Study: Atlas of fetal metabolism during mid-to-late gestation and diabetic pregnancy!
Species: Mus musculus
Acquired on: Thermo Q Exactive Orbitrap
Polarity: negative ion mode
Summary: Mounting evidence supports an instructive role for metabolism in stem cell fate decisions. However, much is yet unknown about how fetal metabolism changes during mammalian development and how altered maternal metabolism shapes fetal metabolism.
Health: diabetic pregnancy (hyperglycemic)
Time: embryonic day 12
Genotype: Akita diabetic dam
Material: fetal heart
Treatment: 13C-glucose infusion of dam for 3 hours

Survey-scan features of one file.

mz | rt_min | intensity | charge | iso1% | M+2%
439.8603 | 18.11 | 3.8e4 | - | - | -
462.8466 | 18.11 | 3.8e4 | - | - | -
495.8331 | 18.11 | 3.6e4 | - | - | -
591.7999 | 18.11 | 3.1e4 | - | - | -
611.7956 | 18.11 | 3.0e4 | - | - | -
472.8474 | 18.11 | 3.0e4 | - | - | -
210.0789 | 18.11 | 2.8e4 | - | - | -
346.8864 | 18.11 | 2.8e4 | - | - | -
555.8059 | 18.11 | 2.7e4 | - | - | -
432.8554 | 18.11 | 2.6e4 | - | - | -
449.8425 | 18.11 | 2.0e4 | - | - | -
401.3676 | 18.17 | 1.1e5 | - | - | -
314.8983 | 18.17 | 1.1e5 | - | - | -
558.8136 | 18.17 | 6.0e4 | - | - | -
664.7776 | 18.17 | 4.3e4 | - | - | -
644.7816 | 18.17 | 4.1e4 | - | - | -
686.7732 | 18.17 | 3.7e4 | - | - | -
715.7508 | 18.17 | 3.6e4 | - | - | -
578.8104 | 18.17 | 3.2e4 | - | - | -
295.4037 | 18.17 | 2.9e4 | - | - | -
568.8103 | 18.17 | 2.8e4 | - | - | -
682.7635 | 18.17 | 2.5e4 | - | - | -
91.6368 | 18.17 | 2.3e4 | - | - | -
767.7421 | 18.17 | 2.2e4 | 3 | 110 | -
152.0700 | 18.17 | 1.5e4 | - | - | -
654.7841 | 18.22 | 1.9e5 | - | - | -
453.8478 | 18.22 | 1.2e5 | - | - | -
526.8249 | 18.22 | 1.0e5 | - | - | -
100.9946 | 18.22 | 9.2e4 | - | - | -
601.8017 | 18.22 | 8.1e4 | - | - | -
707.7654 | 18.22 | 7.5e4 | - | - | -
613.2950 | 18.22 | 5.9e4 | - | - | -
183.0286 | 18.22 | 5.2e4 | - | - | -
758.7478 | 18.22 | 4.8e4 | - | - | -
643.7933 | 18.22 | 4.2e4 | - | - | -
590.8117 | 18.22 | 4.2e4 | - | - | -
972.6748 | 18.22 | 3.5e4 | - | - | -
101.9791 | 18.22 | 3.5e4 | - | - | -
184.9528 | 18.22 | 3.5e4 | - | - | -
648.1147 | 18.22 | 3.0e4 | - | - | -
873.7079 | 18.22 | 2.5e4 | - | - | -
770.7420 | 18.22 | 2.4e4 | - | - | -
79.8631 | 18.22 | 2.0e4 | - | - | -
383.8871 | 18.22 | 1.8e4 | - | - | -
716.7849 | 18.22 | 1.6e4 | - | - | -
791.7353 | 18.28 | 1.5e5 | 1 | 16 | -
877.7027 | 18.28 | 1.3e5 | - | - | -
100.9870 | 18.28 | 1.1e5 | - | - | -
182.9902 | 18.28 | 1.0e5 | - | - | -
760.7480 | 18.28 | 9.4e4 | - | - | -
696.7717 | 18.28 | 8.6e4 | - | - | -
368.3817 | 18.28 | 8.5e4 | 2 | 65 | -
983.6674 | 18.28 | 7.8e4 | 1 | 21 | -
873.3740 | 18.28 | 7.5e4 | - | - | -
732.0885 | 18.28 | 7.4e4 | - | - | -
101.0108 | 18.28 | 7.2e4 | - | - | -
813.7296 | 18.28 | 6.8e4 | - | - | -
866.7118 | 18.28 | 6.7e4 | - | - | -
719.2594 | 18.28 | 6.7e4 | 2 | 81 | -
122.9604 | 18.28 | 5.8e4 | - | - | -
749.7578 | 18.28 | 5.2e4 | - | - | -
580.3093 | 18.28 | 4.8e4 | 2 | 59 | -
855.7212 | 18.28 | 4.1e4 | - | - | -
123.0023 | 18.28 | 4.0e4 | - | - | -
184.9875 | 18.28 | 3.7e4 | - | - | -
754.7458 | 18.28 | 3.2e4 | - | - | -
825.2223 | 18.28 | 3.2e4 | - | - | -
845.2210 | 18.28 | 3.0e4 | - | - | -
739.4239 | 18.28 | 2.6e4 | 3 | 159 | -
708.2673 | 18.28 | 2.6e4 | - | - | -
822.7491 | 18.28 | 2.5e4 | - | - | -
970.6756 | 18.28 | 2.5e4 | - | - | -
142.0492 | 18.28 | 2.5e4 | - | - | -
838.7206 | 18.28 | 2.4e4 | - | - | -
674.7933 | 18.28 | 2.1e4 | - | - | -
719.4253 | 18.28 | 1.9e4 | - | - | -
144.9660 | 18.28 | 1.7e4 | - | - | -
100.9949 | 18.34 | 1.4e5 | - | - | -
683.4358 | 18.34 | 1.2e5 | - | - | -
844.7179 | 18.34 | 1.2e5 | - | - | -
897.6995 | 18.34 | 9.5e4 | 1 | 27 | -
767.4101 | 18.34 | 8.8e4 | - | - | -
789.3997 | 18.34 | 8.8e4 | - | - | -
838.0524 | 18.34 | 8.2e4 | - | - | -
895.3638 | 18.34 | 6.5e4 | - | - | -
666.2769 | 18.34 | 6.3e4 | 2 | 69 | -
122.9799 | 18.34 | 6.1e4 | - | - | -
652.7866 | 18.34 | 6.1e4 | - | - | -
633.2911 | 18.34 | 4.6e4 | 2 | 79 | -
560.3130 | 18.34 | 4.6e4 | 2 | 57 | -
683.7696 | 18.34 | 4.0e4 | 3 | 74 | -
184.9529 | 18.34 | 4.0e4 | - | - | -
817.3940 | 18.34 | 3.7e4 | - | - | -
100.9793 | 18.34 | 3.6e4 | - | - | -
944.0158 | 18.34 | 3.5e4 | - | - | -
166.9789 | 18.34 | 3.3e4 | - | - | -
166.9626 | 18.34 | 3.2e4 | - | - | -
719.0919 | 18.34 | 3.2e4 | - | - | -
803.0659 | 18.34 | 3.1e4 | - | - | -
449.8585 | 18.34 | 3.0e4 | - | - | -
91.6373 | 18.34 | 2.7e4 | - | - | -
761.2494 | 18.34 | 2.7e4 | - | - | -
782.0711 | 18.34 | 2.6e4 | - | - | -
833.7373 | 18.34 | 2.4e4 | - | - | -
711.4296 | 18.34 | 2.2e4 | - | - | -
898.2033 | 18.34 | 2.0e4 | 2 | 126 | -
294.8849 | 18.34 | 2.0e4 | - | - | -
399.8816 | 18.34 | 1.9e4 | - | - | -
144.9931 | 18.34 | 1.9e4 | - | - | -
144.9550 | 18.34 | 1.8e4 | - | - | -
690.2725 | 18.34 | 1.7e4 | - | - | -
103.4113 | 18.34 | 1.7e4 | - | - | -
268.9232 | 18.39 | 1.7e5 | - | - | -
237.9308 | 18.39 | 1.5e5 | - | - | -
754.0783 | 18.39 | 1.4e5 | - | - | -
484.8479 | 18.39 | 1.4e5 | - | - | -
802.7352 | 18.39 | 1.2e5 | 1 | 20 | -
182.9544 | 18.39 | 1.2e5 | - | - | -
908.7015 | 18.39 | 1.2e5 | - | - | -
147.9611 | 18.39 | 1.1e5 | - | - | -
378.8840 | 18.39 | 1.0e5 | - | - | -
187.9537 | 18.39 | 1.0e5 | - | - | -
348.3856 | 18.39 | 9.5e4 | - | - | -
123.9999 | 18.39 | 8.0e4 | - | - | -
253.9258 | 18.39 | 7.7e4 | - | - | -
860.0423 | 18.39 | 7.5e4 | - | - | -
356.9021 | 18.39 | 7.4e4 | - | - | -
82.9731 | 18.39 | 7.2e4 | - | - | -
165.9716 | 18.39 | 6.8e4 | - | - | -
246.9412 | 18.39 | 6.7e4 | - | - | -
739.2549 | 18.39 | 6.2e4 | 2 | 68 | -
950.6825 | 18.39 | 5.8e4 | - | - | -
143.0308 | 18.39 | 5.7e4 | - | - | -
100.9568 | 18.39 | 5.5e4 | - | - | -
164.9764 | 18.39 | 5.4e4 | - | - | -
100.9904 | 18.39 | 5.1e4 | - | - | -
84.9890 | 18.39 | 5.0e4 | - | - | -
160.9631 | 18.39 | 5.0e4 | - | - | -
204.9690 | 18.39 | 4.6e4 | - | - | -
686.2724 | 18.39 | 4.1e4 | - | - | -
772.2406 | 18.39 | 3.9e4 | 2 | 95 | -
359.8899 | 18.39 | 3.7e4 | - | - | -
190.9533 | 18.39 | 3.7e4 | - | - | -
293.9184 | 18.39 | 3.7e4 | - | - | -
100.9780 | 18.39 | 3.6e4 | - | - | -
878.2041 | 18.39 | 3.5e4 | 2 | 106 | -
389.8748 | 18.39 | 3.3e4 | - | - | -
131.9662 | 18.39 | 3.3e4 | - | - | -
183.0234 | 18.39 | 3.2e4 | - | - | -
99.0047 | 18.39 | 3.1e4 | - | - | -
100.9757 | 18.39 | 3.0e4 | - | - | -
168.9713 | 18.39 | 2.9e4 | - | - | -
789.7341 | 18.39 | 2.9e4 | - | - | -
149.9767 | 18.39 | 2.8e4 | - | - | -
655.2854 | 18.39 | 2.8e4 | 2 | 80 | -
864.7109 | 18.39 | 2.7e4 | - | - | -
984.1679 | 18.39 | 2.6e4 | 2 | 61 | -
256.9255 | 18.39 | 2.2e4 | - | - | -
886.7196 | 18.39 | 2.2e4 | - | - | -
931.0184 | 18.39 | 1.7e4 | - | - | -
99.9999 | 18.45 | 1.9e5 | - | - | -
100.9727 | 18.45 | 1.5e5 | - | - | -
100.9875 | 18.45 | 1.2e5 | - | - | -
122.9512 | 18.45 | 1.2e5 | - | - | -
134.9838 | 18.45 | 1.1e5 | - | - | -
343.8946 | 18.45 | 6.8e4 | - | - | -
188.9286 | 18.45 | 6.0e4 | - | - | -
100.9698 | 18.45 | 5.6e4 | - | - | -
122.9696 | 18.45 | 5.5e4 | - | - | -
100.9885 | 18.45 | 5.2e4 | - | - | -
852.7126 | 18.45 | 5.1e4 | - | - | -
188.9307 | 18.45 | 4.5e4 | - | - | -
122.9718 | 18.45 | 4.3e4 | - | - | -
81.9894 | 18.45 | 4.3e4 | - | - | -
100.9978 | 18.45 | 4.2e4 | - | - | -
166.9482 | 18.45 | 4.1e4 | - | - | -
150.9607 | 18.45 | 4.0e4 | - | - | -
99.0410 | 18.45 | 3.7e4 | - | - | -
122.9842 | 18.45 | 3.1e4 | - | - | -
114.9996 | 18.45 | 3.1e4 | - | - | -
184.9378 | 18.45 | 2.9e4 | - | - | -
440.8837 | 18.45 | 2.8e4 | - | - | -
162.9354 | 18.45 | 2.2e4 | - | - | -
163.9924 | 18.45 | 2.1e4 | - | - | -
165.0129 | 18.45 | 1.7e4 | - | - | -
237.1329 | 18.45 | 1.4e4 | - | - | -
122.9613 | 18.51 | 9.5e4 | - | - | -
693.7575 | 18.51 | 8.7e4 | - | - | -
779.7262 | 18.51 | 7.6e4 | - | - | -
662.7703 | 18.51 | 6.1e4 | - | - | -
832.7072 | 18.51 | 3.9e4 | - | - | -
885.6890 | 18.51 | 3.8e4 | - | - | -
188.9681 | 18.51 | 3.5e4 | - | - | -
800.7236 | 18.51 | 3.5e4 | - | - | -
188.9108 | 18.51 | 3.0e4 | - | - | -
821.7155 | 18.51 | 2.3e4 | - | - | -
156.0650 | 18.51 | 1.7e4 | - | - | -
375.8671 | 18.57 | 2.0e5 | - | - | -
840.6954 | 18.57 | 1.3e5 | - | - | -
673.7621 | 18.57 | 1.2e5 | - | - | -
734.7310 | 18.57 | 1.2e5 | - | - | -
620.7801 | 18.57 | 1.1e5 | - | - | -
567.7984 | 18.57 | 7.9e4 | - | - | -
726.7439 | 18.57 | 7.9e4 | - | - | -
587.7938 | 18.57 | 6.1e4 | - | - | -
704.7619 | 18.57 | 3.2e4 | - | - | -
768.7334 | 18.57 | 2.8e4 | - | - | -
184.9888 | 18.57 | 2.6e4 | - | - | -
522.8034 | 18.62 | 2.0e5 | - | - | -
363.8581 | 18.62 | 1.2e5 | - | - | -
500.8219 | 18.62 | 9.7e4 | - | - | -
562.7955 | 18.62 | 9.3e4 | - | - | -
312.8738 | 18.62 | 3.7e4 | - | - | -
328.8864 | 18.62 | 3.4e4 | - | - | -
288.8943 | 18.69 | 1.5e5 | - | - | -
472.8059 | 18.69 | 1.5e5 | - | - | -
538.7772 | 18.69 | 1.3e5 | - | - | -
372.8759 | 18.69 | 3.7e4 | - | - | -
394.8580 | 18.69 | 3.5e4 | - | - | -
293.8972 | 18.69 | 3.1e4 | - | - | -
554.7510 | 18.74 | 1.0e5 | - | - | -
178.9324 | 18.74 | 9.1e4 | - | - | -
488.7799 | 18.74 | 8.4e4 | - | - | -
532.7693 | 18.74 | 7.4e4 | - | - | -
328.8477 | 18.74 | 5.1e4 | - | - | -
450.7854 | 18.74 | 4.7e4 | - | - | -
410.8319 | 18.74 | 4.3e4 | - | - | -
388.8500 | 18.74 | 4.1e4 | - | - | -
146.9847 | 18.74 | 4.0e4 | - | - | -
266.9125 | 18.74 | 3.2e4 | - | - | -
488.8055 | 18.74 | 2.3e4 | - | - | -
344.8603 | 18.74 | 2.3e4 | - | - | -
103.0132 | 18.74 | 1.6e4 | - | - | -
382.8162 | 18.80 | 1.9e5 | - | - | -
548.7435 | 18.80 | 8.7e4 | - | - | -
187.9328 | 18.80 | 7.6e4 | - | - | -
570.7247 | 18.80 | 7.1e4 | - | - | -
426.8057 | 18.80 | 6.8e4 | - | - | -
586.6987 | 18.80 | 6.1e4 | - | - | -
504.7535 | 18.80 | 5.9e4 | - | - | -
466.7592 | 18.80 | 5.7e4 | - | - | -
384.8139 | 18.80 | 3.6e4 | - | - | -
708.6366 | 18.80 | 3.6e4 | - | - | -
526.7609 | 18.80 | 3.6e4 | - | - | -
160.9395 | 18.80 | 3.1e4 | - | - | -
138.9342 | 18.80 | 2.5e4 | - | - | -
182.9757 | 18.80 | 2.4e4 | - | - | -
138.9573 | 18.80 | 2.4e4 | - | - | -
309.8710 | 18.80 | 2.0e4 | - | - | -
269.2474 | 18.80 | 1.2e4 | - | - | -
464.7612 | 18.86 | 2.0e5 | - | - | -
564.7169 | 18.86 | 8.2e4 | - | - | -
116.9492 | 18.86 | 4.8e4 | - | - | -
664.6723 | 18.86 | 4.6e4 | - | - | -
269.8789 | 18.86 | 4.3e4 | - | - | -
306.8659 | 18.86 | 3.6e4 | - | - | -
106.9921 | 18.86 | 3.4e4 | - | - | -
520.7277 | 18.86 | 3.3e4 | - | - | -
360.8343 | 18.86 | 3.1e4 | - | - | -
72.9605 | 18.86 | 2.9e4 | - | - | -
406.8219 | 18.86 | 2.1e4 | - | - | -
89.0412 | 18.86 | 1.8e4 | - | - | -
114.0180 | 18.86 | 1.3e4 | - | - | -
480.7351 | 18.91 | 1.8e5 | - | - | -
238.8964 | 18.91 | 1.1e5 | - | - | -
404.8238 | 18.91 | 1.0e5 | - | - | -
442.7798 | 18.91 | 9.8e4 | - | - | -
161.9558 | 18.91 | 9.6e4 | - | - | -
344.8215 | 18.91 | 8.3e4 | - | - | -
244.9304 | 18.91 | 6.4e4 | - | - | -
602.6728 | 18.91 | 5.3e4 | - | - | -
158.9485 | 18.91 | 5.2e4 | - | - | -
400.7878 | 18.91 | 4.9e4 | - | - | -
504.7796 | 18.91 | 4.5e4 | - | - | -
284.8842 | 18.91 | 3.9e4 | - | - | -
159.9637 | 18.91 | 3.6e4 | - | - | -
444.7777 | 18.91 | 3.3e4 | - | - | -
196.9244 | 18.91 | 2.7e4 | - | - | -
180.9506 | 18.91 | 2.7e4 | - | - | -
566.7151 | 18.91 | 2.6e4 | - | - | -
786.6100 | 18.91 | 2.5e4 | - | - | -
522.7514 | 18.91 | 2.5e4 | - | - | -
130.9735 | 18.91 | 2.4e4 | - | - | -
163.9351 | 18.91 | 2.4e4 | - | - | -
862.5212 | 18.91 | 2.3e4 | - | - | -
604.6705 | 18.91 | 2.3e4 | - | - | -
604.7349 | 18.91 | 2.2e4 | - | - | -
561.7119 | 18.91 | 2.1e4 | - | - | -
161.0013 | 18.91 | 1.8e4 | - | - | -
113.0226 | 18.91 | 1.7e4 | - | - | -
742.5814 | 18.91 | 1.7e4 | - | - | -
522.7250 | 18.91 | 1.7e4 | - | - | -
666.6717 | 18.91 | 1.6e4 | - | - | -
492.7568 | 18.91 | 1.4e4 | - | - | -
420.7980 | 18.97 | 1.9e5 | - | - | -
398.7898 | 18.97 | 1.8e5 | - | - | -
116.9533 | 18.97 | 1.3e5 | - | - | -
116.9432 | 18.97 | 1.2e5 | - | - | -
141.9719 | 18.97 | 1.2e5 | - | - | -
360.7956 | 18.97 | 1.2e5 | - | - | -
115.9739 | 18.97 | 1.1e5 | - | - | -
97.9822 | 18.97 | 9.7e4 | - | - | -
222.9224 | 18.97 | 9.4e4 | - | - | -
116.9613 | 18.97 | 8.9e4 | - | - | -
294.8242 | 18.97 | 8.8e4 | - | - | -
134.9684 | 18.97 | 6.8e4 | - | - | -
422.7957 | 18.97 | 6.2e4 | - | - | -
285.8527 | 18.97 | 6.1e4 | - | - | -
382.8418 | 18.97 | 6.0e4 | - | - | -
542.7353 | 18.97 | 5.3e4 | - | - | -
203.9067 | 18.97 | 5.2e4 | - | - | -
416.7619 | 18.97 | 5.0e4 | - | - | -
240.8560 | 18.97 | 5.0e4 | - | - | -
256.8686 | 18.97 | 4.7e4 | - | - | -
116.9635 | 18.97 | 4.7e4 | - | - | -
100.9630 | 18.97 | 4.6e4 | - | - | -
116.9402 | 18.97 | 4.4e4 | - | - | -
360.8601 | 18.97 | 3.9e4 | - | - | -
582.6893 | 18.97 | 3.8e4 | - | - | -
116.9765 | 18.97 | 3.6e4 | - | - | -
686.6544 | 18.97 | 3.3e4 | - | - | -
724.6095 | 18.97 | 2.9e4 | - | - | -
878.4941 | 18.97 | 2.6e4 | - | - | -
569.6993 | 18.97 | 2.6e4 | - | - | -
376.8082 | 18.97 | 2.6e4 | - | - | -
125.0026 | 18.97 | 2.6e4 | - | - | -
802.5831 | 18.97 | 2.5e4 | - | - | -
114.9786 | 18.97 | 2.4e4 | - | - | -
682.6451 | 18.97 | 2.3e4 | - | - | -
141.9530 | 18.97 | 2.1e4 | - | - | -
644.6891 | 18.97 | 2.1e4 | - | - | -
138.9897 | 18.97 | 2.0e4 | - | - | -
341.8189 | 18.97 | 1.9e4 | - | - | -
704.6259 | 18.97 | 1.9e4 | - | - | -
134.9238 | 18.97 | 1.9e4 | - | - | -
570.6988 | 18.97 | 1.9e4 | - | - | -
72.9848 | 18.97 | 1.8e4 | - | - | -
826.5643 | 18.97 | 1.7e4 | - | - | -
186.9638 | 18.97 | 1.5e4 | - | - | -
184.9451 | 18.97 | 1.4e4 | - | - | -
158.9684 | 18.97 | 1.3e4 | - | - | -
458.7540 | 19.03 | 1.4e5 | - | - | -
116.9536 | 19.03 | 1.3e5 | - | - | -
414.7638 | 19.03 | 1.3e5 | - | - | -
116.9714 | 19.03 | 1.3e5 | - | - | -
116.9545 | 19.03 | 1.2e5 | - | - | -
218.9125 | 19.03 | 1.1e5 | - | - | -
398.8157 | 19.03 | 1.1e5 | - | - | -
116.9241 | 19.03 | 1.1e5 | - | - | -
177.9298 | 19.03 | 1.0e5 | - | - | -
262.9025 | 19.03 | 9.2e4 | - | - | -
580.6912 | 19.03 | 7.8e4 | - | - | -
520.7532 | 19.03 | 7.1e4 | - | - | -
438.7695 | 19.03 | 7.1e4 | - | - | -
242.8937 | 19.03 | 7.1e4 | - | - | -
482.7333 | 19.03 | 6.2e4 | - | - | -
376.7694 | 19.03 | 6.1e4 | - | - | -
182.8966 | 19.03 | 5.9e4 | - | - | -
160.9408 | 19.03 | 5.5e4 | - | - | -
460.7520 | 19.03 | 5.2e4 | - | - | -
194.9475 | 19.03 | 5.0e4 | - | - | -
159.0047 | 19.03 | 4.9e4 | - | - | -
116.9910 | 19.03 | 4.5e4 | - | - | -
160.9695 | 19.03 | 4.1e4 | - | - | -
98.9470 | 19.03 | 3.9e4 | - | - | -
184.9509 | 19.03 | 3.8e4 | - | - | -
642.6908 | 19.03 | 3.8e4 | - | - | -
160.9423 | 19.03 | 3.6e4 | - | - | -
400.8137 | 19.03 | 3.4e4 | - | - | -
301.8265 | 19.03 | 3.3e4 | - | - | -
702.6278 | 19.03 | 3.3e4 | - | - | -
198.8941 | 19.03 | 3.2e4 | - | - | -
119.0000 | 19.03 | 3.2e4 | - | - | -
198.9132 | 19.03 | 3.1e4 | - | - | -
160.8935 | 19.03 | 3.0e4 | - | - | -
179.9091 | 19.03 | 2.9e4 | - | - | -
97.9633 | 19.03 | 2.7e4 | - | - | -
115.0149 | 19.03 | 2.6e4 | - | - | -
222.0194 | 19.03 | 2.5e4 | - | - | -
176.9372 | 19.03 | 2.4e4 | - | - | -
202.8999 | 19.03 | 2.4e4 | - | - | -
552.6744 | 19.03 | 2.3e4 | - | - | -
578.6848 | 19.03 | 2.2e4 | - | - | -
740.5834 | 19.03 | 2.2e4 | - | - | -
818.5577 | 19.03 | 2.1e4 | - | - | -
198.9336 | 19.03 | 2.0e4 | - | - | -
756.5570 | 19.03 | 1.9e4 | - | - | -
182.9089 | 19.03 | 1.9e4 | - | - | -
856.5128 | 19.03 | 1.8e4 | - | - | -
742.6467 | 19.03 | 1.8e4 | - | - | -
160.9335 | 19.03 | 1.8e4 | - | - | -
544.7332 | 19.03 | 1.8e4 | - | - | -
611.6903 | 19.03 | 1.8e4 | - | - | -
623.6801 | 19.03 | 1.7e4 | - | - | -
880.4924 | 19.03 | 1.4e4 | - | - | -
160.9198 | 19.03 | 1.4e4 | - | - | -
385.8085 | 19.03 | 1.3e4 | - | - | -
116.9663 | 19.08 | 6.8e4 | - | - | -
116.9750 | 19.08 | 5.6e4 | - | - | -
182.9772 | 19.08 | 4.6e4 | - | - | -
